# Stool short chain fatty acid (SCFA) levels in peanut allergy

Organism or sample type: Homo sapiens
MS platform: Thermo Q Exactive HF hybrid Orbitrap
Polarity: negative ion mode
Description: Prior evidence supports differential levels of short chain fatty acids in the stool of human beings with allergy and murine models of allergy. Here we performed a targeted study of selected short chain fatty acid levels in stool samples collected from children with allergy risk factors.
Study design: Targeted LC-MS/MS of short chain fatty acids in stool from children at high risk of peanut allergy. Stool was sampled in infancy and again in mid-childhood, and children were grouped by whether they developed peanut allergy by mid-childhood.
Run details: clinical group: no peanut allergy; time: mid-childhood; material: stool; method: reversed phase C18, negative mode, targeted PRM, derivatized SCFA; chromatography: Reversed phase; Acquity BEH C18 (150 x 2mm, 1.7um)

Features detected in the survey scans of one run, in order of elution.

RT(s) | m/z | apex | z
589 | 437.071 | 4.0e3 | -
589 | 165.894 | 3.9e3 | -
589 | 295.882 | 3.8e3 | -
589 | 397.078 | 7.5e3 | -
589 | 460.087 | 5.6e3 | -
589 | 350.859 | 4.3e3 | -
590 | 475.268 | 9.8e3 | -
590 | 356.888 | 4.5e3 | -
590 | 385.140 | 4.5e3 | -
590 | 181.947 | 4.2e3 | -
590 | 196.885 | 4.2e3 | -
590 | 263.890 | 4.0e3 | -
590 | 198.966 | 3.9e3 | -
590 | 407.281 | 1.8e4 | 1
590 | 300.919 | 3.8e3 | -
590 | 190.947 | 6.7e3 | -
590 | 157.871 | 4.5e3 | -
590 | 277.907 | 3.8e3 | -
590 | 379.983 | 2.1e4 | -
590 | 241.914 | 4.6e3 | -
590 | 349.042 | 4.1e3 | -
590 | 321.943 | 3.9e3 | -
591 | 163.050 | 8.4e3 | -
591 | 427.111 | 8.1e3 | -
591 | 160.892 | 4.3e3 | -
591 | 201.932 | 5.2e3 | -
591 | 161.913 | 4.3e3 | -
591 | 322.893 | 3.9e3 | -
591 | 369.954 | 6.5e3 | -
591 | 254.176 | 4.8e3 | -
591 | 423.183 | 4.5e3 | -
591 | 351.988 | 4.0e3 | -
591 | 297.244 | 8.5e3 | -
591 | 235.990 | 8.2e3 | -
591 | 434.132 | 6.2e3 | -
591 | 325.288 | 5.7e3 | -
591 | 181.016 | 4.8e3 | -
591 | 307.856 | 3.8e3 | -
592 | 395.151 | 6.6e3 | -
592 | 157.871 | 6.1e3 | -
592 | 489.871 | 4.5e3 | -
592 | 329.160 | 4.0e3 | -
592 | 261.920 | 4.0e3 | -
593 | 215.129 | 5.8e3 | -
593 | 322.914 | 5.5e3 | -
593 | 437.849 | 4.3e3 | -
593 | 196.946 | 1.3e4 | -
593 | 174.996 | 5.7e3 | -
593 | 357.109 | 5.1e3 | -
593 | 355.112 | 1.4e4 | -
593 | 382.131 | 6.9e3 | -
593 | 488.081 | 6.8e3 | -
593 | 314.851 | 4.5e3 | -
593 | 174.926 | 4.2e3 | -
593 | 268.869 | 4.1e3 | -
593 | 204.936 | 3.8e3 | -
593 | 371.154 | 2.2e4 | 1
593 | 385.091 | 1.0e4 | -
593 | 333.084 | 6.0e3 | -
593 | 156.894 | 4.6e3 | -
593 | 154.898 | 4.1e3 | -
593 | 366.979 | 4.1e3 | -
593 | 159.893 | 4.1e3 | -
594 | 445.112 | 1.7e4 | -
594 | 171.831 | 5.9e3 | -
594 | 222.915 | 4.6e3 | -
594 | 390.875 | 4.5e3 | -
594 | 197.060 | 4.3e3 | -
594 | 194.988 | 4.1e3 | -
594 | 384.082 | 1.9e4 | -
594 | 306.065 | 7.0e3 | -
594 | 387.115 | 3.8e3 | -
594 | 325.080 | 6.2e3 | -
594 | 365.889 | 5.3e3 | -
594 | 174.001 | 4.0e3 | -
595 | 352.872 | 3.8e3 | -
595 | 157.871 | 6.1e3 | -
595 | 339.909 | 5.7e3 | -
595 | 180.929 | 5.0e3 | -
595 | 214.879 | 4.7e3 | -
596 | 174.997 | 5.1e3 | -
596 | 341.143 | 9.5e3 | -
596 | 196.885 | 3.9e3 | -
596 | 407.188 | 3.9e3 | -
596 | 254.906 | 3.9e3 | -
596 | 462.163 | 4.9e3 | -
596 | 207.051 | 4.3e3 | -
596 | 315.834 | 4.2e3 | -
596 | 273.171 | 3.9e3 | -
596 | 248.891 | 3.8e3 | -
597 | 378.111 | 1.5e4 | -
597 | 300.095 | 4.3e3 | -
597 | 309.870 | 4.3e3 | -
597 | 264.118 | 2.0e4 | -
597 | 311.132 | 1.9e4 | -
597 | 310.124 | 1.6e4 | -
597 | 327.114 | 5.5e3 | -
597 | 150.946 | 4.0e3 | -
597 | 171.831 | 5.8e3 | -
597 | 381.192 | 4.2e3 | -
